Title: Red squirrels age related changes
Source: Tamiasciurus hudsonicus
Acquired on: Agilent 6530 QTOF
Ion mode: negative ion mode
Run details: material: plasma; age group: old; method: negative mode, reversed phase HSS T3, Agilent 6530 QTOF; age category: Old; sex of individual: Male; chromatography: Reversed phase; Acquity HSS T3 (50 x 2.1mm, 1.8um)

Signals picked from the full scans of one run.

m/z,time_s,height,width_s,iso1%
158.978,30,4.2e4,3,17
160.842,30,1.5e4,3,-
162.839,30,1.3e4,3,-
272.959,30,9.6e3,2,28
226.966,31,2.4e4,3,17
362.941,32,2.7e4,2,18
294.953,32,1.6e4,2,20
566.904,32,1.0e4,2,-
430.928,32,9.6e3,2,-
634.891,32,8.4e3,3,-
656.886,32,8.1e4,3,-
724.873,32,7.2e4,3,-
792.861,32,5.8e4,3,-
860.849,32,4.1e4,3,-
928.836,32,2.9e4,3,-
248.960,33,1.7e5,3,4
316.948,33,1.6e5,3,5
452.923,33,1.3e5,3,8
588.899,33,1.3e5,3,10
520.911,33,1.2e5,3,9
384.935,33,1.2e5,3,7
180.973,33,6.2e4,3,4
604.871,33,1.6e4,2,-
536.884,33,1.4e4,3,-
672.859,33,1.3e4,3,-
740.846,33,1.3e4,3,-
808.835,33,1.2e4,2,-
400.909,33,8.5e3,2,-
112.986,33,2.9e5,4,3
442.893,34,2.4e4,2,-
510.881,34,2.2e4,2,-
578.868,34,1.9e4,2,-
646.854,34,1.4e4,2,-
102.957,34,7.3e4,3,-
238.931,34,4.9e4,3,-
306.919,34,4.6e4,2,-
296.890,34,4.1e4,2,-
228.903,34,2.7e4,3,-
298.887,34,2.5e4,2,-
374.906,34,2.3e4,2,-
364.878,34,2.2e4,2,-
104.954,34,2.0e4,3,-
170.944,34,1.6e4,3,-
308.916,34,1.5e4,3,-
240.928,34,1.5e4,3,-
366.875,34,1.3e4,2,-
490.824,34,1.1e4,2,-
424.833,34,1.0e4,2,-
422.836,34,1.0e4,2,-
492.823,34,9.7e3,2,-
288.859,35,2.9e4,3,-
286.861,35,2.9e4,3,-
230.900,35,1.8e4,3,-
356.846,35,1.3e4,2,-
354.849,35,1.2e4,3,-
290.856,35,9.5e3,2,-
278.830,35,3.1e4,2,-
220.871,35,1.4e4,2,-
346.818,35,1.3e4,2,-
344.820,35,8.9e3,2,-
336.788,36,1.0e4,2,-
955.981,39,1.1e4,3,25
173.051,40,2.1e4,3,-
955.971,41,8.9e3,6,-
105.020,42,2.7e4,3,-
92.929,42,1.9e4,3,-
146.039,42,1.8e4,3,-
150.887,42,1.0e4,3,-
140.997,42,9.2e3,3,-
145.015,42,2.9e5,3,-
101.026,42,4.8e4,3,-
202.973,42,3.3e4,3,-
87.010,42,1.6e4,4,-
204.973,42,1.2e4,3,-
282.915,42,8.3e3,3,-
197.808,44,4.7e4,6,-
195.811,44,4.0e4,6,3
199.805,44,2.4e4,6,-
191.021,44,3.3e5,3,7
279.039,44,3.6e4,10,12
248.980,44,2.9e4,3,9
270.960,44,1.6e4,3,-
427.012,44,1.1e4,2,-
111.009,44,9.3e3,3,-
405.031,45,1.9e4,3,15
310.970,45,1.8e4,3,11
332.951,45,1.1e4,3,-
154.918,46,8.7e3,9,-
147.029,47,1.6e4,4,-
146.983,50,3.3e4,6,-
148.980,51,1.1e4,7,-
269.087,51,4.8e4,11,10
173.009,51,2.0e4,6,-
146.045,51,1.2e4,5,-
313.051,51,1.1e4,4,-
201.038,52,9.4e4,12,7
187.042,52,4.9e4,5,8
125.001,52,3.6e4,6,-
208.974,52,3.3e4,11,5
89.025,52,9.2e5,5,3
